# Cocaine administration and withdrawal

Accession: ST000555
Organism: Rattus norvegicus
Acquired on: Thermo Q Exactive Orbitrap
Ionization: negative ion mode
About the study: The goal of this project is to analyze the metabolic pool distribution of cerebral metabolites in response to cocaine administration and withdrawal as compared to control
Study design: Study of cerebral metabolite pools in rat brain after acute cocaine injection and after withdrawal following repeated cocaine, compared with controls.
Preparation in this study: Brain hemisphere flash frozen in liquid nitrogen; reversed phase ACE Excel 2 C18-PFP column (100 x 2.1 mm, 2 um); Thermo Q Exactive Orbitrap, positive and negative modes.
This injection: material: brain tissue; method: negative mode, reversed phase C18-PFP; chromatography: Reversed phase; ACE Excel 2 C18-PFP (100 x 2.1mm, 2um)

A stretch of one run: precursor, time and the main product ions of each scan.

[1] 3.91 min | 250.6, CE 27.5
79.0	11
96.9	100
192.9	4
206.0	4
206.9	14
233.0	5

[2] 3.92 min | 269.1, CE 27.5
225.1	100

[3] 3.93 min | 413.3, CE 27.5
172.0	7
172.8	12
255.2	7
271.1	7
282.1	16
285.4	8
290.5	8
293.5	8
308.1	13
320.2	14
326.3	9
330.2	11
333.4	16
336.3	14
337.2	15
338.0	100
341.0	59
350.2	26
352.2	7
353.6	8
355.2	95
368.3	59
369.1	73
370.0	27
371.7	7
381.3	9
383.0	11
385.5	11
386.6	27
394.3	38
395.4	69
396.2	51
397.1	77
403.1	16
404.1	39
408.1	7

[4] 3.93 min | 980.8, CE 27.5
721.7	36
722.5	6
742.4	12
743.4	10
748.0	7
750.1	22
751.0	5
757.0	66
757.6	57
758.5	4
775.6	5
776.4	6
777.1	7
785.2	75
786.1	100
834.2	19
835.2	6
843.2	17
880.8	21
881.6	7
888.2	5
903.3	17
916.2	6
950.0	8
962.7	20
963.6	11
971.6	10
972.3	6

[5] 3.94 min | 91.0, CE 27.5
59.0	5
71.0	9
89.0	3
90.9	100

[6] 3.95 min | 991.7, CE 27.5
693.2	4
732.7	26
733.6	5
742.4	5
753.8	9
760.9	15
761.5	12
762.3	5
764.2	17
765.4	9
768.1	70
769.0	16
795.5	18
796.6	100
797.5	16
854.3	46
855.0	10
855.9	4
891.7	9
898.6	5
961.2	5

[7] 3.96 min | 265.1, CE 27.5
92.9	12
108.9	100
109.9	4
171.0	10
179.0	4
207.0	4
220.8	26
221.8	6
224.9	4
247.1	5

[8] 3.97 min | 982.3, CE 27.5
721.8	24
722.5	8
742.4	4
743.4	7
748.2	7
750.3	11
750.9	10
757.3	85
758.1	46
776.8	11
784.8	14
785.9	100
786.7	40
787.5	4
834.3	8
835.0	11
843.4	15
844.2	7
881.1	23
903.3	4
950.4	5
963.4	13
972.0	46

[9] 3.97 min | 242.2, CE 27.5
181.1	62
182.2	6
225.1	100
226.1	12

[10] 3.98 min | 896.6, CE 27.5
336.3	19
436.4	13
490.1	10
491.4	17
605.4	10
614.3	17
661.1	20
763.8	14
766.9	11
775.7	12
777.2	21
778.2	27
781.4	30
785.6	14
786.6	28
807.4	22
810.9	12
833.5	29
837.3	14
850.5	15
851.5	19
852.7	10
854.7	15
856.1	37
861.7	24
864.4	28
865.4	9
866.1	29
867.0	19
873.5	48
875.3	29
877.3	100
878.4	27
879.3	37
880.2	98
881.6	18

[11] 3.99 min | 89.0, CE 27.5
88.2	7
89.0	100

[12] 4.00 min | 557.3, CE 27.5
377.2	5
379.2	100
380.4	16
395.4	37
396.3	6
481.4	5
484.5	5
490.8	4
511.9	5
513.2	9
514.2	5
523.3	5
525.9	14
538.1	7
538.8	6
540.1	11
542.9	4
546.1	8
